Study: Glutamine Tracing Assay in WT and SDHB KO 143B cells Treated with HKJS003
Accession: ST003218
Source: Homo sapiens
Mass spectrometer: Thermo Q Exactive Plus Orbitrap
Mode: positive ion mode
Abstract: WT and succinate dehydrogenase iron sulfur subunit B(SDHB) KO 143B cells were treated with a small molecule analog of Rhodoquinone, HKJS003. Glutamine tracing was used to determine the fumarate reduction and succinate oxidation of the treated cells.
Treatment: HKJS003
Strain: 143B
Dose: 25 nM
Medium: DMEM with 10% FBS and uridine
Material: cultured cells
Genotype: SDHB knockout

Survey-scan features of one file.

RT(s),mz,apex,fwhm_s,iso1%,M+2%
657,206.191,3.6e4,67,-,-
657,205.086,3.1e4,17,-,-
659,506.960,2.5e5,15,-,-
659,91.054,5.4e4,7,-,-
659,760.221,3.5e4,20,-,-
659,208.133,3.4e4,35,-,-
659,82.014,3.4e4,19,-,-
659,127.123,3.3e4,10,-,-
659,138.066,2.9e4,49,-,-
659,258.206,2.8e4,60,-,-
659,400.244,2.6e4,15,-,-
659,129.055,2.5e4,10,-,-
660,290.978,4.5e4,9,-,-
660,220.133,4.1e4,25,-,-
660,222.112,4.1e4,16,-,-
660,131.156,2.7e4,12,-,-
662,297.057,5.4e4,15,-,-
662,301.070,4.9e4,17,-,-
662,260.044,4.3e4,12,-,-
662,375.224,3.8e4,10,-,-
662,256.030,3.8e4,13,-,-
662,89.073,3.7e4,32,-,-
662,188.116,3.4e4,7,-,-
662,294.992,3.3e4,10,-,-
662,114.055,2.9e4,19,-,-
662,272.222,2.8e4,13,-,-
662,133.086,2.6e4,10,-,-
663,96.081,3.8e5,28,-,-
663,331.007,8.8e4,16,-,-
663,241.012,8.6e4,16,-,-
663,335.021,7.5e4,17,-,-
663,293.994,5.2e4,19,-,-
663,240.143,3.0e4,26,-,-
663,383.217,2.7e4,20,-,-
665,236.998,9.5e4,13,-,-
665,133.099,6.2e4,6,-,-
665,289.981,6.1e4,19,-,-
665,167.082,3.3e4,15,-,-
665,285.200,3.2e4,32,-,-
665,178.159,3.2e4,16,-,-
665,121.101,3.0e4,10,-,-
665,220.206,2.7e4,9,-,-
665,337.016,2.6e4,12,-,-
666,91.055,6.2e4,17,-,-
666,400.970,4.4e4,31,-,-
666,97.040,3.5e4,17,-,-
666,272.186,2.9e4,29,-,-
666,173.129,2.5e4,16,-,-
666,132.166,2.5e4,25,-,-
666,123.092,2.2e4,10,-,-
668,341.003,9.7e4,17,-,-
668,298.187,4.3e4,19,-,-
668,400.941,4.3e4,17,-,-
668,167.118,3.4e4,29,-,-
668,164.128,3.2e4,28,-,-
668,165.102,2.9e4,9,-,-
669,116.071,3.7e5,64,-,-
669,322.993,1.5e5,15,-,-
669,386.061,8.5e4,19,-,-
669,220.170,2.9e4,22,-,-
669,88.079,2.9e4,12,-,-
669,161.096,2.8e4,7,-,-
669,137.065,2.7e4,12,-,-
670,362.985,2.5e5,23,-,-
670,118.082,4.5e4,28,-,-
670,143.118,3.0e4,73,-,-
670,150.128,2.5e4,23,-,-
670,166.046,2.2e4,10,-,-
670,255.232,2.0e4,12,-,-
672,440.963,5.3e4,16,-,-
672,118.091,5.2e4,74,-,-
672,130.164,3.8e4,20,-,-
672,610.185,3.1e4,16,-,-
673,384.967,1.5e5,25,-,-
673,341.060,4.3e4,20,-,-
673,614.484,2.7e4,25,-,-
673,171.102,2.7e4,12,-,-
675,484.990,2.6e5,16,-,-
675,150.058,2.7e4,12,-,-
675,686.202,2.7e4,22,-,-
676,483.992,8.7e4,17,-,-
676,106.053,6.1e4,64,-,-
676,180.138,3.3e4,15,-,-
676,138.066,3.1e4,23,-,-
676,101.060,2.9e4,93,-,-
676,131.156,2.7e4,26,-,-
676,84.064,2.7e4,68,-,-
678,406.949,4.7e4,36,-,-
678,222.149,3.0e4,28,-,-
678,158.081,2.8e4,55,-,-
678,137.059,2.6e4,12,-,-
678,180.045,2.5e4,20,-,-
679,436.342,3.7e4,129,-,-
679,137.082,2.7e4,13,-,-
681,506.973,5.7e4,19,-,-
681,130.164,4.1e4,12,-,-
681,105.070,3.5e4,19,-,-
681,233.655,3.4e4,19,-,-
681,183.169,3.3e4,32,-,-
681,149.096,3.0e4,67,-,-
